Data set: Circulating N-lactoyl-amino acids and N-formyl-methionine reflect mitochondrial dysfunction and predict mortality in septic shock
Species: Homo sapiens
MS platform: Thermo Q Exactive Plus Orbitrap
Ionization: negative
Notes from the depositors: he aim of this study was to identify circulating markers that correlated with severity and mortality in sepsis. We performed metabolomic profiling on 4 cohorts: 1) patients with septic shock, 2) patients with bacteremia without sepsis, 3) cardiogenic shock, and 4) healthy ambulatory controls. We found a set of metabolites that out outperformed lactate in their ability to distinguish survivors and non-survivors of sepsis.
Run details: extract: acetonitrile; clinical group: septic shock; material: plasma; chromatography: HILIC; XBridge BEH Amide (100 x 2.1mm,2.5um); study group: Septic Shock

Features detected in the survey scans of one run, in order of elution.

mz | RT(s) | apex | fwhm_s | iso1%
246.981 | 154 | 7.5e4 | 11 | -
315.136 | 154 | 7.3e4 | 12 | -
74.025 | 154 | 7.3e4 | 55 | -
503.323 | 154 | 6.9e4 | 12 | -
297.207 | 154 | 6.7e4 | 14 | -
187.098 | 154 | 6.0e4 | 12 | -
263.131 | 154 | 5.6e4 | 10 | -
594.246 | 154 | 5.6e4 | 16 | -
319.191 | 154 | 5.4e4 | 9 | -
141.056 | 154 | 5.4e4 | 16 | -
136.017 | 154 | 5.3e4 | 16 | -
325.184 | 154 | 5.2e4 | 12 | -
275.104 | 154 | 5.2e4 | 14 | -
514.209 | 154 | 5.1e4 | 19 | -
156.001 | 154 | 5.0e4 | 62 | -
311.169 | 154 | 5.0e4 | 11 | -
227.093 | 154 | 4.8e4 | 11 | -
187.061 | 154 | 4.8e4 | 16 | -
221.083 | 154 | 4.7e4 | 9 | -
311.223 | 154 | 4.4e4 | 11 | -
201.077 | 154 | 4.3e4 | 11 | -
343.140 | 154 | 4.2e4 | 12 | -
112.079 | 154 | 4.0e4 | 11 | -
323.223 | 154 | 3.9e4 | 12 | -
220.945 | 154 | 3.9e4 | 15 | -
227.129 | 154 | 3.9e4 | 17 | -
497.276 | 154 | 3.8e4 | 7 | -
247.045 | 154 | 3.7e4 | 7 | -
138.056 | 154 | 3.4e4 | 9 | -
179.071 | 156 | 5.4e5 | 10 | 15
226.054 | 156 | 3.0e5 | 12 | 19
176.984 | 156 | 2.0e5 | 11 | -
158.950 | 156 | 1.3e5 | 10 | -
199.098 | 156 | 1.3e5 | 14 | -
174.955 | 156 | 1.1e5 | 11 | -
263.628 | 156 | 1.0e5 | 11 | -
171.066 | 156 | 8.4e4 | 15 | -
200.986 | 156 | 8.3e4 | 11 | -
218.031 | 156 | 7.3e4 | 15 | -
331.192 | 156 | 6.9e4 | 11 | -
163.040 | 156 | 6.4e4 | 9 | -
128.010 | 156 | 6.0e4 | 11 | -
198.966 | 156 | 5.4e4 | 10 | -
493.281 | 156 | 5.2e4 | 21 | -
186.077 | 156 | 5.2e4 | 15 | -
176.035 | 156 | 5.2e4 | 14 | -
162.023 | 156 | 4.9e4 | 10 | -
316.167 | 156 | 4.6e4 | 11 | -
164.035 | 156 | 4.6e4 | 19 | -
185.082 | 156 | 4.6e4 | 14 | -
149.082 | 156 | 4.5e4 | 7 | -
429.196 | 156 | 4.5e4 | 11 | -
625.359 | 156 | 4.4e4 | 15 | -
188.939 | 156 | 4.3e4 | 16 | -
98.949 | 156 | 4.0e4 | 19 | -
175.025 | 156 | 3.8e4 | 15 | -
241.119 | 156 | 3.3e4 | 11 | -
103.004 | 157 | 6.7e5 | 36 | -
232.029 | 157 | 5.7e5 | 12 | 9
112.004 | 157 | 2.4e5 | 12 | -
167.035 | 157 | 2.4e5 | 19 | -
166.051 | 157 | 2.1e5 | 12 | -
283.109 | 157 | 1.7e5 | 16 | -
241.615 | 157 | 1.4e5 | 10 | -
102.020 | 157 | 1.0e5 | 14 | -
295.613 | 157 | 9.6e4 | 11 | -
158.046 | 157 | 7.5e4 | 14 | -
214.145 | 157 | 7.4e4 | 11 | -
114.934 | 157 | 7.3e4 | 15 | -
183.061 | 157 | 6.8e4 | 17 | -
173.045 | 157 | 6.2e4 | 29 | -
343.149 | 157 | 6.0e4 | 12 | -
191.002 | 157 | 5.9e4 | 14 | -
144.067 | 157 | 5.5e4 | 14 | -
323.019 | 157 | 5.1e4 | 12 | -
225.077 | 157 | 5.0e4 | 14 | -
164.002 | 157 | 4.8e4 | 17 | -
223.098 | 157 | 4.6e4 | 16 | -
219.050 | 157 | 4.5e4 | 10 | -
295.191 | 157 | 4.4e4 | 16 | -
170.997 | 157 | 3.7e4 | 7 | -
342.141 | 157 | 3.6e4 | 7 | -
213.150 | 157 | 3.6e4 | 22 | -
277.986 | 157 | 3.4e4 | 11 | -
99.926 | 157 | 3.4e4 | 22 | -
79.957 | 157 | 3.2e4 | 16 | -
271.128 | 157 | 3.0e4 | 9 | -
197.080 | 157 | 2.9e4 | 5 | -
113.024 | 158 | 7.2e5 | 27 | 7
131.035 | 158 | 3.3e5 | 19 | -
177.040 | 158 | 1.8e5 | 17 | -
92.023 | 158 | 1.8e5 | 15 | -
117.929 | 158 | 1.7e5 | 15 | -
285.207 | 158 | 1.4e5 | 14 | -
115.945 | 158 | 1.2e5 | 11 | -
182.032 | 158 | 7.5e4 | 15 | -
114.056 | 158 | 6.9e4 | 15 | -
127.999 | 158 | 6.7e4 | 16 | -
209.104 | 158 | 5.2e4 | 10 | -
112.015 | 158 | 4.7e4 | 15 | -
164.978 | 158 | 4.5e4 | 19 | -
399.166 | 158 | 4.4e4 | 11 | -
237.062 | 158 | 4.3e4 | 20 | -
126.020 | 158 | 3.6e4 | 29 | -
121.033 | 158 | 2.8e4 | 14 | -
118.041 | 159 | 3.3e5 | 16 | -
318.102 | 159 | 2.6e5 | 11 | 14
269.151 | 159 | 1.5e5 | 17 | -
190.994 | 159 | 1.4e5 | 20 | -
143.035 | 159 | 1.4e5 | 14 | -
71.050 | 159 | 1.1e5 | 35 | -
180.034 | 159 | 9.3e4 | 12 | -
166.984 | 159 | 8.0e4 | 17 | -
100.986 | 159 | 7.5e4 | 22 | -
159.066 | 159 | 7.4e4 | 15 | -
89.043 | 159 | 7.1e4 | 17 | -
201.113 | 159 | 6.4e4 | 14 | -
161.082 | 159 | 6.2e4 | 17 | -
194.068 | 159 | 5.9e4 | 10 | -
216.034 | 159 | 5.6e4 | 9 | -
238.579 | 159 | 5.4e4 | 14 | -
309.207 | 159 | 5.1e4 | 17 | -
294.179 | 159 | 4.5e4 | 15 | -
405.265 | 159 | 3.9e4 | 21 | -
184.986 | 159 | 3.5e4 | 23 | -
123.009 | 159 | 3.1e4 | 26 | -
173.004 | 159 | 3.1e4 | 10 | -
186.934 | 159 | 2.8e4 | 9 | -
143.108 | 160 | 5.5e5 | 19 | 12
86.981 | 160 | 2.6e5 | 9 | -
210.044 | 160 | 2.6e5 | 11 | -
71.014 | 160 | 2.0e5 | 22 | -
85.030 | 160 | 2.0e5 | 27 | -
161.056 | 160 | 1.6e5 | 15 | -
136.052 | 160 | 1.5e5 | 19 | -
105.019 | 160 | 1.3e5 | 14 | -
265.057 | 160 | 1.1e5 | 14 | -
87.019 | 160 | 1.0e5 | 9 | -
116.063 | 160 | 1.0e5 | 15 | -
117.097 | 160 | 9.6e4 | 11 | -
123.045 | 160 | 8.4e4 | 19 | -
87.014 | 160 | 8.0e4 | 24 | -
154.062 | 160 | 7.7e4 | 16 | -
99.045 | 160 | 6.7e4 | 28 | -
148.983 | 160 | 6.6e4 | 13 | -
130.011 | 160 | 5.9e4 | 28 | -
173.039 | 160 | 5.0e4 | 9 | -
233.045 | 160 | 4.5e4 | 11 | -
137.987 | 160 | 4.2e4 | 7 | -
142.062 | 160 | 3.9e4 | 9 | -
204.979 | 160 | 3.7e4 | 10 | -
208.062 | 160 | 3.5e4 | 20 | -
213.017 | 162 | 7.6e5 | 12 | 7
209.068 | 162 | 4.3e5 | 15 | 10
219.037 | 162 | 3.9e5 | 10 | -
169.012 | 162 | 3.8e5 | 29 | -
140.047 | 162 | 2.4e5 | 11 | -
221.035 | 162 | 1.4e5 | 9 | -
197.032 | 162 | 1.4e5 | 17 | -
198.065 | 162 | 1.1e5 | 12 | -
137.036 | 162 | 1.1e5 | 12 | -
125.024 | 162 | 8.7e4 | 26 | -
122.025 | 162 | 8.0e4 | 25 | -
166.027 | 162 | 6.8e4 | 21 | -
185.068 | 162 | 6.6e4 | 11 | -
271.077 | 162 | 6.4e4 | 10 | -
165.078 | 162 | 5.9e4 | 15 | -
484.283 | 162 | 5.9e4 | 30 | -
194.004 | 162 | 3.9e4 | 13 | -
234.963 | 162 | 3.6e4 | 20 | -
200.017 | 163 | 5.4e5 | 20 | -
84.009 | 163 | 1.8e5 | 78 | -
125.036 | 163 | 1.8e5 | 13 | -
218.989 | 163 | 1.7e5 | 24 | -
558.305 | 163 | 1.1e5 | 23 | 35
89.991 | 163 | 9.1e4 | 23 | -
221.999 | 163 | 7.8e4 | 23 | -
208.935 | 163 | 5.7e4 | 21 | -
228.028 | 163 | 5.6e4 | 16 | -
246.037 | 163 | 3.8e4 | 10 | -
133.051 | 164 | 2.2e5 | 26 | -
96.970 | 164 | 1.6e5 | 11 | -
205.035 | 164 | 4.6e4 | 9 | -
300.992 | 164 | 2.8e4 | 8 | -
221.067 | 166 | 3.8e5 | 16 | 9
97.041 | 166 | 2.6e5 | 79 | -
197.022 | 166 | 2.4e5 | 10 | -
227.087 | 166 | 1.8e5 | 16 | -
212.981 | 166 | 1.2e5 | 19 | -
260.064 | 166 | 1.2e5 | 11 | -
203.042 | 166 | 1.0e5 | 11 | -
144.967 | 166 | 9.5e4 | 28 | -
203.027 | 166 | 7.7e4 | 20 | -
117.063 | 166 | 3.5e4 | 14 | -
166.949 | 166 | 2.8e4 | 19 | -
293.055 | 167 | 7.0e5 | 11 | 11
257.078 | 167 | 3.3e5 | 13 | 14
128.035 | 167 | 3.0e5 | 26 | -
167.066 | 167 | 1.6e5 | 24 | -
511.302 | 167 | 1.4e5 | 20 | 28
